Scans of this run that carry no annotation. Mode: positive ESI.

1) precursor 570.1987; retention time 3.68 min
mz,intensity
105.034,8
121.028,11
123.044,5
147.044,100
148.047,8
165.055,8
175.039,29
291.086,6

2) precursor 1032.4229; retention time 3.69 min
mz,intensity
105.034,100
106.037,5
107.049,51
127.039,11
231.065,6
249.076,7
267.086,65
268.089,7

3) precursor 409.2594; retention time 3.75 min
mz,intensity
81.068,3
95.083,3
105.068,3
107.083,4
119.083,3
133.099,3
145.099,3
147.042,5
159.115,4
213.164,6
241.196,3
245.156,3
269.106,4
337.253,3
355.263,53
356.267,20
357.270,3
369.195,10
373.274,14
374.278,5
387.205,4
409.258,100

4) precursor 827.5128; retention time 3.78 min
mz,intensity
137.060,5
151.039,8
191.070,13
325.161,5
425.251,100
426.255,20

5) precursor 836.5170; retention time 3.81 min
mz,intensity
109.101,5
149.132,5
155.107,10
159.117,4
173.117,25
189.112,5
195.138,12
213.148,10
241.195,4
277.216,13
295.226,14
337.252,4
355.263,100
356.267,23
373.274,79
374.277,20
408.310,7

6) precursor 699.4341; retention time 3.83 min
mz,intensity
105.034,15
107.049,19
147.044,5
177.055,5
229.075,17
247.085,5
267.086,7
269.106,6
333.173,8
351.183,8
353.230,12
369.194,100
370.196,18
387.206,15

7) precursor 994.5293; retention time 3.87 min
mz,intensity
105.034,11
107.049,7
147.044,5
227.127,5
337.253,5
355.263,100
356.267,23
373.274,100
374.277,24
391.283,5
408.310,14

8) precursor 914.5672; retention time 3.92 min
mz,intensity
105.033,16
107.049,9
147.044,11
177.056,6
355.264,100
356.267,20
373.274,100
374.278,23
408.309,10
425.250,10

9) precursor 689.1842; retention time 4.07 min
mz,intensity
95.049,5
105.034,100
106.037,6
107.049,8
109.028,6
111.044,5
121.028,26
127.039,4
134.034,5
135.042,6
179.032,17
221.042,6
307.078,8
427.100,45
428.103,8
689.185,20

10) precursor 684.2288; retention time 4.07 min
mz,intensity
105.034,100
106.037,6
107.049,4
109.028,9
111.044,7
121.028,42
127.039,5
231.065,14
387.108,5
405.118,14

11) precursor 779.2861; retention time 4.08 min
mz,intensity
69.034,7
105.034,100
106.037,7
107.049,19
123.044,4
127.039,10
169.047,7
215.128,5
239.125,6
267.086,13
361.162,9
362.169,9
363.178,66
364.181,10
779.289,5

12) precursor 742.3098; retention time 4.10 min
mz,intensity
69.034,5
105.033,100
106.037,8
107.049,20
127.039,11
147.044,7
249.075,4
267.086,17

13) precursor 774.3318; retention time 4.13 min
mz,intensity
69.034,5
105.034,100
106.037,6
107.049,17
123.044,10
127.039,10
149.060,8
163.075,5
231.065,4
231.138,4
249.076,5
249.148,16
267.086,23
323.185,7

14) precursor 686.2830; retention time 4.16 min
mz,intensity
69.034,4
105.034,100
106.037,8
107.049,34
121.028,6
127.039,9
231.065,5
249.076,5
267.086,21

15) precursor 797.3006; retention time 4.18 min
mz,intensity
69.034,7
105.034,100
106.037,5
107.049,11
127.039,8
135.042,8
179.031,39
241.083,7
269.136,62
270.139,6
289.068,32
290.070,4
335.183,4
363.178,95
364.181,16
413.120,5
551.151,10
797.298,6

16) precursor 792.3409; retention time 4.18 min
mz,intensity
69.034,4
105.033,100
106.037,6
107.049,39
127.039,9
229.143,15
231.065,5
249.075,6
267.086,35
268.089,4
367.175,5

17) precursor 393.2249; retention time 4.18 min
mz,intensity
67.055,7
71.086,7
81.070,11
91.054,6
93.070,8
95.085,10
99.080,7
107.049,5
107.086,9
109.101,8
119.086,6
121.101,7
125.096,6
133.101,5
147.044,5
147.117,5
149.023,12
150.027,7
173.117,5
348.291,6
357.200,5
393.226,100

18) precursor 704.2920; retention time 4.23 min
mz,intensity
69.034,4
105.034,100
106.037,6
107.049,64
108.052,5
127.039,9
231.066,4
249.075,6
267.086,37
268.090,5

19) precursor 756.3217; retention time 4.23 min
mz,intensity
69.034,5
105.033,100
106.037,6
107.049,17
127.039,10
249.076,5
267.086,17

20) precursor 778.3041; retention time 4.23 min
mz,intensity
69.034,4
105.034,60
106.037,4
107.049,8
127.039,5
268.152,10
289.068,8
362.194,100
363.199,17
778.305,7

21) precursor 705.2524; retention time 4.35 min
mz,intensity
69.034,7
105.034,100
106.037,8
107.049,15
127.039,9
267.086,4
287.125,9
288.132,6
289.069,13
289.140,56
290.144,8
705.252,17

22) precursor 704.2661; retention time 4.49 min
mz,intensity
69.034,6
105.034,87
106.037,6
107.049,13
117.031,4
127.039,9
194.115,15
288.156,100
289.068,10
289.161,13
704.268,14

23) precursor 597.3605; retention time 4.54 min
mz,intensity
146.060,6
147.044,8
162.055,100
190.050,43
208.060,79
211.094,7
285.130,33
335.219,10
353.230,4
409.256,34
410.260,8
597.361,79

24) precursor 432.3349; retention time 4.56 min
mz,intensity
67.055,60
71.086,48
81.070,84
83.086,50
93.070,61
95.086,100
97.101,45
99.080,42
107.085,57
109.101,82
119.086,48
121.101,57
125.096,72
133.101,51
149.096,41
151.112,52
227.128,44
229.143,63
269.174,58
277.215,57
293.211,46
294.076,85

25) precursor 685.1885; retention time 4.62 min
mz,intensity
69.034,5
105.033,100
106.037,9
107.049,19
127.039,8
135.044,98
136.048,8
140.068,5
175.037,5
179.031,14
267.086,11
423.105,34
424.109,8
685.187,11

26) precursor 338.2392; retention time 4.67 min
mz,intensity
67.055,25
71.086,21
81.070,39
93.070,30
95.086,38
99.081,19
105.070,18
107.085,28
109.101,27
119.085,20
121.101,23
125.096,21
133.101,20
135.117,22
147.117,18
149.096,25
151.112,20
289.179,23
301.215,20
303.194,22
321.205,19
338.237,100

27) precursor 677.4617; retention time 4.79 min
mz,intensity
105.033,4
335.219,100
336.222,19
365.230,38
366.234,7

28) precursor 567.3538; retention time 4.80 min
mz,intensity
67.055,7
71.086,5
79.054,4
81.070,8
91.054,5
93.070,6
95.086,8
97.101,4
99.081,4
105.034,7
107.049,7
107.085,7
109.101,8
119.086,5
121.101,4
125.096,8
133.101,4
189.113,5
253.105,5
336.223,5
467.262,5
567.351,100

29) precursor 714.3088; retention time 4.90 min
mz,intensity
69.034,5
105.034,100
106.037,6
107.049,20
123.044,7
127.039,10
149.060,7
231.065,4
249.076,5
249.148,15
267.086,23

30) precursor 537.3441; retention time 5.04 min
mz,intensity
55.055,11
67.055,19
71.086,19
79.054,11
81.070,19
83.086,12
93.070,15
95.085,22
97.101,15
99.080,17
107.086,17
109.101,21
119.086,11
121.101,11
125.096,23
133.101,11
151.112,12
173.117,11
189.112,12
275.200,14
293.212,12
537.344,100

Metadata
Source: Mus musculus
Acquired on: Q Exactive
Preparation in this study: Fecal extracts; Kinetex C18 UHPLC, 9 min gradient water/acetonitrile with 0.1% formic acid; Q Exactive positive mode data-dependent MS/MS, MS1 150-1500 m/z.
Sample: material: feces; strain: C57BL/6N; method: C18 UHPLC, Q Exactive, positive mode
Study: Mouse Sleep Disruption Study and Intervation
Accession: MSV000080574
